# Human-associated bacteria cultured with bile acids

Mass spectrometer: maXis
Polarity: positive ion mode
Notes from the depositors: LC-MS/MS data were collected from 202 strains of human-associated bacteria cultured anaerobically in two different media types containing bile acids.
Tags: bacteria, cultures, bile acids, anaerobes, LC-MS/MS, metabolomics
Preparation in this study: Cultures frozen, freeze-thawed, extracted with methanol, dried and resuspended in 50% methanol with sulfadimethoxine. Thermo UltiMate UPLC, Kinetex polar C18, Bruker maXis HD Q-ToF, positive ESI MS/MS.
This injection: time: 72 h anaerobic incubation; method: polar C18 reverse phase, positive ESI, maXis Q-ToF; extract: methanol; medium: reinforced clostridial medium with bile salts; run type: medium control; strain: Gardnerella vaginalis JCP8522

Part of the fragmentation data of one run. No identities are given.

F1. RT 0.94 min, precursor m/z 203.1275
83.0398, 2 | 84.0249, 10 | 84.0611, 12 | 86.0772, 100 | 87.0796, 5 | 91.0362, 5 | 123.0119, 3 | 130.0506, 4 | 130.0682, 3 | 147.0274, 3

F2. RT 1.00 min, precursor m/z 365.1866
86.0771, 40 | 110.0546, 93 | 164.0928, 40 | 166.0471, 32 | 212.1172, 33 | 216.0766, 21 | 230.1279, 100 | 235.1095, 20 | 281.1404, 53 | 329.1637, 25

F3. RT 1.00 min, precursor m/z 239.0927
84.0619, 14 | 84.9406, 12 | 91.0344, 8 | 110.0543, 7 | 119.0318, 22 | 123.0281, 31 | 129.0857, 10 | 136.0607, 100 | 147.0295, 14 | 165.0416, 30

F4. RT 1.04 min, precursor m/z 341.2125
84.0620, 76 | 86.0779, 39 | 98.0423, 19 | 110.0543, 100 | 127.0705, 19 | 129.0861, 41 | 130.0697, 26 | 136.0483, 21 | 147.0997, 42 | 244.1564, 67

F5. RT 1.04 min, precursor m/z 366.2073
86.0778, 28 | 110.0541, 100 | 164.0940, 45 | 166.0481, 60 | 212.1170, 31 | 230.1282, 73 | 234.1129, 36 | 235.1094, 35 | 251.1417, 22 | 281.1415, 52

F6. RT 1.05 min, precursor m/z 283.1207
84.0617, 44 | 110.0541, 41 | 112.0654, 18 | 120.0637, 20 | 123.0276, 33 | 127.0705, 37 | 129.0865, 33 | 136.0607, 63 | 152.0430, 100 | 165.0403, 72

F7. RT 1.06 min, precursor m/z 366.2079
86.0773, 21 | 110.0544, 100 | 164.0934, 23 | 166.0475, 56 | 178.1207, 18 | 230.1289, 39 | 234.1138, 34 | 235.1096, 33 | 251.1405, 37 | 281.1401, 34

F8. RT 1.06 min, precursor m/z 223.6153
84.0262, 7 | 84.0615, 78 | 85.0665, 6 | 86.0774, 8 | 110.0546, 10 | 112.0337, 5 | 116.0561, 9 | 127.0724, 6 | 129.0867, 100 | 130.0883, 10

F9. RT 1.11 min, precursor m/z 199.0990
83.0414, 10 | 86.0771, 12 | 110.0542, 100 | 111.0554, 9 | 120.0649, 7 | 125.0545, 8 | 153.0874, 27 | 154.0918, 6 | 181.0866, 7 | 199.0972, 7

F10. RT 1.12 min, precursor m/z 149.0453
77.0185, 43 | 79.0339, 27 | 84.9415, 6 | 91.0341, 13 | 93.0506, 11 | 95.0319, 16 | 96.0352, 6 | 103.0372, 100 | 104.0387, 15 | 105.0284, 7

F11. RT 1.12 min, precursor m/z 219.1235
84.0591, 6 | 86.0777, 100 | 107.0293, 7 | 120.0640, 6 | 128.0914, 10 | 130.0493, 9 | 132.0858, 19 | 173.1129, 13 | 174.1151, 6 | 219.1246, 6

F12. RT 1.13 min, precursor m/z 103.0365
75.0030, 6 | 76.0117, 3 | 77.0188, 100 | 78.0214, 8 | 79.0354, 2 | 81.0133, 4 | 95.0316, 20 | 103.0363, 27

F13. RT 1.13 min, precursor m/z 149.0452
77.0183, 34 | 79.0344, 28 | 81.0142, 4 | 91.0355, 17 | 93.0502, 5 | 95.0313, 11 | 103.0362, 100 | 104.0399, 9 | 105.0277, 16 | 106.0273, 4

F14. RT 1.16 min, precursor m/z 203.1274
81.0236, 10 | 84.0628, 28 | 86.0771, 100 | 87.0827, 9 | 91.0360, 8 | 109.0589, 16 | 120.0639, 10 | 129.0838, 10 | 132.0868, 16 | 146.9718, 7

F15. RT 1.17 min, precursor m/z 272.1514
84.0619, 19 | 86.0765, 9 | 110.0530, 8 | 120.0634, 8 | 127.0706, 100 | 128.0735, 8 | 129.0870, 11 | 136.0590, 12 | 155.0658, 17 | 215.1278, 43

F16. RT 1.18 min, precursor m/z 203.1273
86.0779, 100 | 96.9185, 6 | 110.0554, 14 | 110.9641, 7 | 112.0694, 13 | 113.0665, 6 | 120.0634, 17 | 126.0746, 7 | 149.9693, 6 | 177.0100, 8

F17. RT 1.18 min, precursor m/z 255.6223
84.0626, 20 | 86.0770, 15 | 110.0547, 53 | 116.0532, 12 | 156.0617, 11 | 166.0461, 10 | 167.1044, 11 | 195.1000, 100 | 197.1161, 14 | 235.1022, 10

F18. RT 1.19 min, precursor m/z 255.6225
84.0620, 14 | 110.0543, 46 | 116.0545, 12 | 127.0731, 13 | 129.0869, 14 | 155.0685, 11 | 166.0813, 13 | 195.1020, 100 | 197.1177, 16 | 212.1187, 11

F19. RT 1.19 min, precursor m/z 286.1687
84.0614, 31 | 86.0775, 24 | 110.0537, 23 | 116.0536, 100 | 129.0854, 11 | 143.1030, 14 | 181.0873, 15 | 183.1366, 28 | 187.0960, 21 | 229.0874, 13

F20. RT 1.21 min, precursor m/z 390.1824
84.0258, 24 | 86.0769, 100 | 102.0376, 26 | 129.0863, 13 | 130.0328, 20 | 148.0457, 19 | 215.1255, 25 | 216.1329, 13 | 241.0738, 40 | 259.0812, 32

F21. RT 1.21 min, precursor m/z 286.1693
84.0614, 52 | 86.0766, 100 | 110.0548, 34 | 116.0536, 77 | 129.0869, 25 | 143.1021, 15 | 181.0896, 13 | 183.1363, 14 | 187.0955, 12 | 227.1012, 14

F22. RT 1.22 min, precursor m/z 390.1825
84.0257, 52 | 86.0774, 100 | 110.0536, 22 | 120.0643, 24 | 129.0888, 15 | 130.0332, 27 | 148.0432, 21 | 215.1269, 39 | 241.0717, 49 | 259.0858, 43

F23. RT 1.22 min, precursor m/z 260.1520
75.0343, 11 | 84.0259, 9 | 84.0617, 18 | 86.0775, 100 | 87.0804, 7 | 110.0546, 14 | 129.0871, 11 | 136.0602, 9 | 143.1028, 43 | 171.0959, 6

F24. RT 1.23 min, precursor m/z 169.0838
84.9410, 6 | 91.0351, 7 | 92.0394, 6 | 93.0518, 5 | 94.0555, 7 | 103.0371, 21 | 104.0398, 75 | 120.0649, 27 | 121.0678, 100 | 169.0838, 7

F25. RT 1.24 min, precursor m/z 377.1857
86.0780, 20 | 116.0529, 18 | 120.0645, 15 | 129.0864, 13 | 150.0760, 26 | 198.1016, 26 | 216.1127, 100 | 293.1420, 31 | 295.1582, 23 | 341.1664, 27

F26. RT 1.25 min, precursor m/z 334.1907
84.0250, 11 | 84.0623, 19 | 86.0777, 76 | 101.0528, 17 | 120.0653, 19 | 129.0866, 18 | 142.1070, 14 | 143.1051, 15 | 157.1187, 10 | 187.1315, 100

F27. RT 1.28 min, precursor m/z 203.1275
84.0605, 14 | 86.0776, 100 | 87.0813, 3 | 91.0324, 2 | 103.0344, 2 | 110.0551, 9 | 117.0403, 2 | 120.0678, 5 | 132.0872, 12 | 160.0818, 2

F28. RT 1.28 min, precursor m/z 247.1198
84.0241, 30 | 84.0607, 59 | 86.0774, 100 | 110.0060, 77 | 113.0901, 72 | 129.0869, 28 | 133.0135, 27 | 141.0865, 77 | 166.0725, 64 | 181.0831, 37

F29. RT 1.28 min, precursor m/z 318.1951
84.0249, 6 | 84.0611, 14 | 86.0774, 100 | 102.0358, 7 | 128.0918, 9 | 143.1048, 10 | 170.0326, 6 | 173.1149, 49 | 185.1526, 19 | 219.1212, 6

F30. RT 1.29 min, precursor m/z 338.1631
84.0249, 68 | 102.0375, 61 | 130.0352, 73 | 148.0451, 37 | 241.0731, 29 | 241.1201, 46 | 258.1469, 49 | 269.1164, 26 | 286.1440, 100 | 287.1444, 33

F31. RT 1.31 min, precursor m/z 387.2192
84.0624, 18 | 86.0757, 33 | 102.0366, 24 | 110.0534, 14 | 130.0333, 24 | 148.0461, 14 | 173.1148, 31 | 187.0950, 100 | 197.1149, 17 | 215.1260, 19

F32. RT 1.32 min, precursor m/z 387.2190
84.0258, 11 | 86.0771, 27 | 129.0860, 11 | 130.0348, 10 | 141.0510, 10 | 148.0472, 22 | 173.1170, 35 | 187.0959, 100 | 197.1169, 19 | 215.1295, 15

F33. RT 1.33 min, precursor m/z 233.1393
84.0233, 7 | 84.0611, 25 | 86.0774, 100 | 101.0530, 12 | 110.0547, 14 | 129.0861, 9 | 132.0869, 26 | 142.1073, 8 | 169.1189, 8 | 187.1334, 8

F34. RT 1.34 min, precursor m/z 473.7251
84.0618, 49 | 86.0776, 63 | 129.0864, 91 | 143.1043, 56 | 144.1062, 41 | 157.1189, 48 | 177.0755, 40 | 262.0906, 53 | 299.1623, 45 | 388.6675, 100

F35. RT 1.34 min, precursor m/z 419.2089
84.0252, 37 | 84.0610, 62 | 86.0778, 59 | 112.0698, 36 | 126.0741, 34 | 129.0840, 60 | 130.0347, 48 | 187.0948, 100 | 221.1168, 35 | 241.1436, 35

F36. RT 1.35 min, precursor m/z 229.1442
84.0240, 100 | 84.0615, 79 | 86.0766, 33 | 110.0527, 71 | 116.0544, 33 | 120.0658, 27 | 123.0381, 24 | 132.0851, 26 | 182.0141, 88 | 229.1439, 41

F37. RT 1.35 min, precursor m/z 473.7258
84.0621, 38 | 86.0764, 100 | 129.0863, 46 | 143.1027, 66 | 157.1195, 27 | 159.0619, 38 | 177.0764, 36 | 185.1503, 30 | 245.0673, 55 | 299.1603, 29

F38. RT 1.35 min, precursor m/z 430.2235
84.0608, 39 | 86.0417, 37 | 86.0775, 70 | 130.0344, 34 | 143.0653, 49 | 147.0618, 40 | 152.0661, 31 | 155.0671, 26 | 171.0624, 100 | 187.0969, 40

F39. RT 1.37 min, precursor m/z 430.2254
86.0411, 34 | 86.0776, 38 | 110.0554, 17 | 120.0655, 20 | 130.0352, 27 | 147.0626, 33 | 148.0510, 19 | 171.0635, 100 | 187.0955, 20 | 284.1581, 17

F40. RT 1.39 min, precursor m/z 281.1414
84.0608, 27 | 86.0773, 18 | 105.0531, 14 | 107.0325, 17 | 110.0547, 36 | 119.0319, 27 | 129.0867, 22 | 136.0615, 100 | 165.0394, 35 | 182.0686, 23

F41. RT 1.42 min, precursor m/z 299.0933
84.0610, 33 | 86.0775, 69 | 120.0604, 33 | 126.0748, 38 | 129.0867, 74 | 130.0726, 39 | 155.1038, 32 | 156.0594, 48 | 173.1162, 100 | 201.1098, 77

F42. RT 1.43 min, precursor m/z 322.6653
86.0417, 42 | 86.0771, 83 | 110.0543, 19 | 116.0534, 29 | 143.0676, 19 | 143.1034, 100 | 171.0640, 20 | 173.1157, 29 | 175.1075, 53 | 269.1151, 17

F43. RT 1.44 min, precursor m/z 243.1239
84.0607, 76 | 85.0210, 35 | 86.0773, 79 | 112.0590, 21 | 113.0910, 50 | 129.0868, 23 | 141.0879, 62 | 152.1296, 39 | 197.1551, 30 | 225.1493, 100

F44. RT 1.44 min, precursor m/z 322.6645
84.0611, 14 | 86.0408, 46 | 86.0768, 69 | 112.0690, 18 | 143.0657, 19 | 143.1018, 100 | 158.0778, 28 | 171.0643, 15 | 175.1061, 47 | 300.1144, 22

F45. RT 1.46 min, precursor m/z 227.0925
84.0250, 83 | 98.0424, 15 | 120.0639, 15 | 125.0556, 20 | 129.0851, 21 | 153.0868, 18 | 181.0843, 100 | 182.0879, 16 | 184.0289, 16 | 209.0845, 30

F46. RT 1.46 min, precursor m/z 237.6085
84.0614, 28 | 86.0379, 10 | 86.0778, 14 | 110.0537, 27 | 120.0634, 100 | 121.0677, 12 | 129.0844, 13 | 130.0313, 9 | 130.0527, 10 | 201.1122, 11

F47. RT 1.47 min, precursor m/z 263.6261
84.0250, 75 | 86.0773, 51 | 102.0376, 12 | 110.0545, 100 | 132.0875, 16 | 143.1037, 10 | 157.1190, 11 | 197.1173, 21 | 227.1044, 52 | 244.1556, 13

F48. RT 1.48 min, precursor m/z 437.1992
84.0244, 5 | 110.0551, 7 | 129.0898, 10 | 136.0598, 70 | 137.0633, 7 | 167.0739, 5 | 203.0905, 100 | 204.0918, 13 | 207.1013, 21 | 280.1110, 5

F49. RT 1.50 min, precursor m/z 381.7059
110.0545, 32 | 129.0857, 18 | 136.0606, 100 | 211.1041, 9 | 215.1293, 23 | 216.1313, 14 | 219.1202, 9 | 239.1425, 16 | 240.1234, 11 | 297.1330, 15

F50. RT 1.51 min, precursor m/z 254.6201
84.0253, 59 | 84.0625, 13 | 86.0780, 17 | 110.0545, 100 | 111.0593, 7 | 112.0692, 11 | 120.0669, 8 | 195.1014, 8 | 209.0927, 9 | 227.1016, 14

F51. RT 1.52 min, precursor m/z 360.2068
84.0233, 8 | 84.0611, 13 | 86.0415, 12 | 86.0775, 100 | 110.0541, 17 | 129.0855, 18 | 148.0467, 15 | 185.1538, 36 | 213.1472, 9 | 247.1122, 9

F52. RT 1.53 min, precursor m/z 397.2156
86.0775, 17 | 110.0546, 100 | 127.0717, 27 | 143.1035, 38 | 171.0608, 14 | 209.0953, 15 | 211.1290, 14 | 215.1306, 16 | 227.1039, 16 | 323.1611, 19

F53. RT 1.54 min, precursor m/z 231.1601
84.0617, 16 | 85.0095, 49 | 86.0776, 100 | 87.0801, 5 | 93.0249, 5 | 110.0526, 6 | 120.0601, 5 | 126.0371, 14 | 166.0193, 5 | 184.0310, 7

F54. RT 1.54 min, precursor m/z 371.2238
84.0245, 18 | 84.0630, 100 | 86.0410, 28 | 86.0756, 26 | 129.0836, 43 | 130.0711, 66 | 143.1004, 25 | 147.0975, 94 | 197.1171, 89 | 371.2225, 59

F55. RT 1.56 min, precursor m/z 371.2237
84.0617, 55 | 86.0764, 83 | 127.0687, 19 | 129.0861, 76 | 130.0709, 100 | 147.0975, 26 | 148.1029, 19 | 197.1166, 62 | 227.0961, 30 | 371.2231, 56

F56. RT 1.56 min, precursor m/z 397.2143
84.0600, 28 | 86.0422, 25 | 110.0536, 100 | 132.0863, 24 | 143.1026, 20 | 168.0551, 22 | 169.1305, 25 | 227.1056, 59 | 251.1405, 20 | 311.1501, 24

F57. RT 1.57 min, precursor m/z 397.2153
86.0770, 20 | 110.0550, 100 | 120.0626, 21 | 136.0579, 41 | 136.9187, 17 | 169.0832, 15 | 189.0754, 15 | 223.9921, 15 | 227.1099, 19 | 311.1549, 14

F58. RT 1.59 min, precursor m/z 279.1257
91.0360, 24 | 112.0039, 10 | 114.0381, 6 | 116.0535, 51 | 119.0336, 16 | 120.0633, 5 | 130.0158, 5 | 136.0608, 100 | 137.0623, 7 | 158.0129, 9

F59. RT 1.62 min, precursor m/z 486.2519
84.0250, 15 | 86.0765, 30 | 129.0878, 18 | 131.1009, 23 | 148.0438, 15 | 171.0637, 22 | 187.0928, 35 | 225.1100, 19 | 245.1014, 100 | 251.1413, 15

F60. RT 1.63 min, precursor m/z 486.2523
86.0748, 17 | 110.0532, 19 | 129.0889, 18 | 131.1023, 36 | 187.0985, 16 | 209.0790, 16 | 211.0965, 21 | 245.1033, 100 | 246.1069, 17 | 399.1913, 15
